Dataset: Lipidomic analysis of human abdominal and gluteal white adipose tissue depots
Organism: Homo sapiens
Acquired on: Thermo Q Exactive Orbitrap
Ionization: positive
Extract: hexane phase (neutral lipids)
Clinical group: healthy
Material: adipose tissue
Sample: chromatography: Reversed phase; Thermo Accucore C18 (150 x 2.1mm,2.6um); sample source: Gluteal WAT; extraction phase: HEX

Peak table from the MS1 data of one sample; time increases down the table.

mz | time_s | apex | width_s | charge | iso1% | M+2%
646.379 | 1154 | 4.0e5 | 13 | - | - | -
847.552 | 1162 | 1.2e6 | 21 | - | - | -
640.464 | 1165 | 6.5e5 | 57 | - | - | -
574.492 | 1167 | 1.4e6 | 29 | - | - | -
877.784 | 1167 | 1.4e6 | 29 | - | - | -
452.323 | 1183 | 7.6e5 | 37 | - | - | -
953.757 | 1185 | 1.2e6 | 13 | - | - | -
551.505 | 1185 | 5.5e5 | 24 | - | - | -
263.237 | 1185 | 4.9e5 | 18 | - | - | -
873.606 | 1191 | 1.2e6 | 13 | - | - | -
438.379 | 1191 | 5.5e5 | 37 | - | - | -
589.521 | 1198 | 6.2e5 | 13 | - | - | -
640.465 | 1198 | 5.3e5 | 26 | - | - | -
854.763 | 1201 | 9.6e5 | 26 | - | - | -
971.738 | 1201 | 7.5e5 | 13 | - | - | -
908.711 | 1201 | 7.1e5 | 13 | - | - | -
819.731 | 1201 | 5.8e5 | 16 | - | - | -
313.274 | 1201 | 5.4e5 | 23 | - | - | -
423.200 | 1201 | 2.9e5 | 23 | - | - | -
561.489 | 1204 | 1.4e6 | 18 | 1 | 51 | -
446.275 | 1204 | 1.3e6 | 42 | - | - | -
752.716 | 1204 | 8.4e5 | 18 | - | - | -
818.725 | 1204 | 6.3e5 | 29 | - | - | -
663.454 | 1204 | 6.0e5 | 26 | - | - | -
933.714 | 1206 | 1.4e6 | 16 | - | - | -
902.729 | 1206 | 1.1e6 | 10 | - | - | -
509.457 | 1206 | 8.5e5 | 16 | - | - | -
892.790 | 1206 | 5.0e5 | 16 | - | - | -
295.227 | 1206 | 3.3e5 | 13 | - | - | -
906.794 | 1209 | 1.1e6 | 10 | - | - | -
829.668 | 1209 | 9.3e5 | 10 | 1 | 55 | -
804.743 | 1209 | 9.2e5 | 29 | 1 | 46 | -
917.757 | 1209 | 7.9e5 | 13 | - | - | -
587.505 | 1209 | 6.9e5 | 18 | - | - | -
570.458 | 1209 | 3.9e5 | 18 | - | - | -
371.316 | 1209 | 2.7e5 | 16 | - | - | -
997.742 | 1212 | 1.2e6 | 13 | 1 | 60 | -
843.743 | 1212 | 1.0e6 | 10 | - | - | -
962.818 | 1212 | 9.1e5 | 13 | - | - | -
684.490 | 1212 | 5.7e5 | 18 | - | - | -
